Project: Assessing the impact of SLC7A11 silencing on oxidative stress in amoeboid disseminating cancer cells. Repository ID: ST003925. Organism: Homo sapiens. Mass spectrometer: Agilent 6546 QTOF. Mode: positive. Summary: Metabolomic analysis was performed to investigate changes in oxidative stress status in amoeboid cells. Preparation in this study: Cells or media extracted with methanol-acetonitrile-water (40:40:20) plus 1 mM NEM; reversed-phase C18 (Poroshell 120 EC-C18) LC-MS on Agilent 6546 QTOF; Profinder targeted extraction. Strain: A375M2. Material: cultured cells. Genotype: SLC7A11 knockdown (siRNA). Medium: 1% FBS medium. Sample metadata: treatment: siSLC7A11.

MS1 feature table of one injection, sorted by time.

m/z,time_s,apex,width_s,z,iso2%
170.117,213,7.2e3,4,-,-
167.092,213,7.2e3,4,-,-
101.059,213,7.0e3,5,-,-
487.992,213,7.0e3,6,-,-
702.066,213,6.7e3,5,-,-
766.035,213,6.7e3,6,-,-
100.112,213,6.6e3,4,-,-
235.118,213,6.2e3,5,-,-
906.018,213,6.1e3,5,-,-
565.965,213,6.0e3,4,-,-
602.001,213,5.7e3,5,-,-
608.010,213,5.1e3,5,-,-
405.207,213,5.1e3,6,-,-
314.963,213,4.9e3,8,-,-
392.033,213,4.6e3,6,-,-
135.030,213,4.6e3,6,-,-
568.018,213,4.6e3,5,-,-
272.159,214,1.9e4,7,1,-
209.127,214,1.8e4,8,-,-
465.316,214,1.7e4,5,1,-
524.190,214,1.6e4,6,1,-
150.054,214,1.4e4,7,-,-
214.154,214,1.2e4,5,-,-
281.123,214,1.2e4,6,-,-
828.035,214,8.4e3,5,1,-
158.117,214,7.8e3,6,-,-
294.140,214,6.8e3,6,-,-
252.169,214,6.7e3,5,-,-
100.075,214,5.8e3,5,-,-
663.127,214,5.7e3,7,-,-
685.107,214,4.8e3,6,-,-
928.001,214,4.6e3,5,-,-
122.059,214,4.5e3,12,-,-
169.096,215,1.4e4,5,-,-
102.127,215,1.2e4,5,-,-
583.924,215,9.9e3,15,1,-
102.091,215,9.0e3,7,-,-
611.921,215,8.2e3,12,1,-
129.078,215,6.7e3,5,-,-
103.038,215,4.9e3,8,-,-
605.908,216,6.3e3,11,-,-
229.153,217,1.6e4,6,1,-
314.206,217,7.9e3,7,-,-
178.086,217,6.3e3,9,-,-
106.064,218,2.3e4,6,-,-
200.973,218,9.3e3,10,-,-
248.148,218,9.1e3,5,-,-
362.874,218,7.4e3,18,-,-
107.072,218,4.6e3,7,-,-
123.067,219,8.7e3,7,-,-
424.099,219,4.7e3,7,-,-
356.857,220,5.8e3,27,-,-
446.082,220,5.3e3,8,-,-
105.044,220,5.0e3,8,-,-
138.065,221,8.1e3,8,-,-
158.153,221,7.6e3,8,-,-
456.824,221,6.6e3,4,-,-
264.898,222,1.5e4,21,-,-
224.905,222,1.1e4,28,-,-
384.855,222,5.2e3,12,-,-
195.112,223,2.3e4,7,1,-
130.049,223,1.4e4,10,-,-
241.078,223,6.2e3,7,-,-
212.974,223,5.7e3,10,-,-
353.977,223,4.5e3,22,-,-
136.931,224,2.0e4,33,-,-
162.049,224,8.0e3,12,-,-
203.051,224,6.6e3,23,-,-
241.117,224,6.2e3,9,-,-
363.091,225,1.7e4,8,1,-
385.073,225,1.2e4,6,1,-
169.096,226,1.5e4,7,1,-
120.953,226,5.6e3,29,-,-
331.995,226,5.1e3,18,-,-
440.860,227,1.2e4,30,-,-
462.842,227,8.6e3,31,-,-
334.875,227,7.3e3,23,-,-
202.924,228,1.9e4,36,-,-
124.999,228,1.5e4,20,-,-
166.062,228,6.8e3,19,-,-
312.893,228,6.6e3,28,-,-
420.855,228,5.9e3,32,-,-
118.086,229,2.1e4,11,-,-
259.112,229,1.3e4,16,1,-
922.005,231,1.1e4,29,-,-
242.000,231,1.0e4,25,-,-
221.018,232,8.4e3,18,-,-
239.966,233,5.0e3,21,-,-
418.878,234,1.0e4,36,-,-
203.222,234,6.6e3,20,-,-
433.927,234,6.5e3,25,-,-
456.826,235,1.0e4,27,-,-
394.850,235,4.5e3,20,-,-
298.869,236,5.1e3,16,-,-
102.942,237,6.7e3,32,-,-
258.881,238,1.0e4,23,-,-
246.934,238,8.1e3,18,-,-
102.925,239,1.2e4,17,-,-
236.909,239,5.6e3,18,-,-
218.889,241,9.4e3,29,-,-
450.811,241,5.6e3,25,-,-
198.940,242,1.5e4,25,-,-
632.788,242,6.2e3,25,-,-
121.050,243,1.0e4,16,-,-
434.844,245,1.4e4,26,-,-
428.828,246,1.2e4,17,-,-
116.941,246,1.2e4,20,-,-
214.927,246,1.1e4,10,-,-
138.973,246,5.8e3,11,-,-
396.874,246,5.6e3,9,-,-
126.936,246,5.2e3,12,-,-
220.944,246,5.2e3,40,-,-
278.905,246,4.6e3,21,-,-
368.874,247,1.0e4,7,-,-
402.889,247,5.8e3,4,-,-
352.909,248,2.1e4,9,-,-
374.892,248,1.1e4,5,-,-
182.963,248,1.1e4,7,-,-
136.024,248,5.0e3,6,-,-
395.968,248,4.5e3,9,-,-
218.939,249,2.0e4,13,-,-
220.018,249,1.8e4,25,-,-
192.997,249,1.5e4,5,-,-
411.946,249,1.1e4,24,1,-
314.949,249,1.0e4,5,-,-
139.023,249,9.2e3,7,-,-
167.018,249,8.8e3,5,-,-
211.008,249,7.7e3,5,-,-
292.956,249,7.0e3,5,-,-
176.946,249,6.9e3,7,-,-
214.009,249,6.8e3,7,-,-
373.987,249,6.2e3,5,-,-
185.029,249,4.8e3,5,-,-
389.964,250,2.0e4,7,-,-
330.011,250,1.8e4,5,-,-
363.091,250,1.6e4,5,-,-
406.027,250,1.5e4,5,-,-
100.010,250,1.4e4,4,-,-
118.086,250,1.2e4,6,-,-
396.896,250,1.2e4,40,-,-
331.014,250,1.0e4,4,-,-
254.997,250,9.7e3,6,-,-
170.012,250,9.2e3,6,-,-
145.049,250,8.6e3,5,-,-
241.078,250,7.7e3,5,-,-
110.071,250,7.2e3,6,-,-
368.972,250,6.6e3,5,-,-
389.049,250,6.4e3,6,-,-
214.001,250,6.0e3,9,-,-
456.923,250,5.7e3,5,-,-
258.979,250,5.7e3,6,-,-
109.991,250,5.6e3,26,-,-
116.034,250,5.1e3,5,-,-
269.109,250,5.0e3,6,-,-
122.060,250,5.0e3,4,-,-
158.027,250,4.8e3,4,-,-
139.001,250,4.6e3,10,-,-
124.990,250,4.5e3,4,-,-
481.041,251,2.1e4,5,1,-
106.065,251,1.6e4,5,-,-
138.066,251,1.6e4,4,-,-
428.924,251,1.2e4,6,-,-
158.153,251,1.2e4,5,-,-
204.031,251,1.0e4,5,-,-
105.000,251,1.0e4,5,-,-
248.030,251,1.0e4,4,-,-
112.021,251,1.0e4,4,-,-
272.159,251,1.0e4,5,-,-
272.019,251,1.0e4,4,-,-
423.006,251,9.8e3,4,-,-
390.966,251,9.7e3,5,-,-
250.037,251,9.4e3,4,-,-
144.101,251,9.3e3,5,-,-
341.110,251,9.2e3,5,-,-
156.076,251,9.1e3,4,-,-
313.063,251,8.1e3,5,-,-
464.062,251,8.1e3,5,-,-
229.154,251,7.9e3,5,-,-
116.088,251,7.5e3,6,-,-
209.128,251,7.2e3,5,-,-
503.022,251,6.9e3,4,-,-
230.981,251,6.6e3,6,-,-
108.044,251,5.0e3,6,-,-
107.072,251,4.9e3,4,-,-
183.112,252,1.4e4,7,-,-
523.110,252,1.3e4,6,1,-
405.026,252,1.3e4,7,-,-
198.962,252,9.3e3,15,-,-
224.039,252,8.3e3,4,-,-
509.038,252,7.4e3,5,-,-
434.941,252,7.1e3,6,-,-
450.991,252,6.7e3,9,-,-
699.072,252,6.6e3,5,-,-
561.059,252,6.1e3,6,-,-
248.148,252,5.2e3,7,-,-
721.053,252,5.1e3,5,-,-
400.019,252,5.0e3,4,-,-
303.070,252,4.7e3,6,-,-
646.956,252,4.6e3,8,-,-
167.996,253,2.1e4,5,-,-
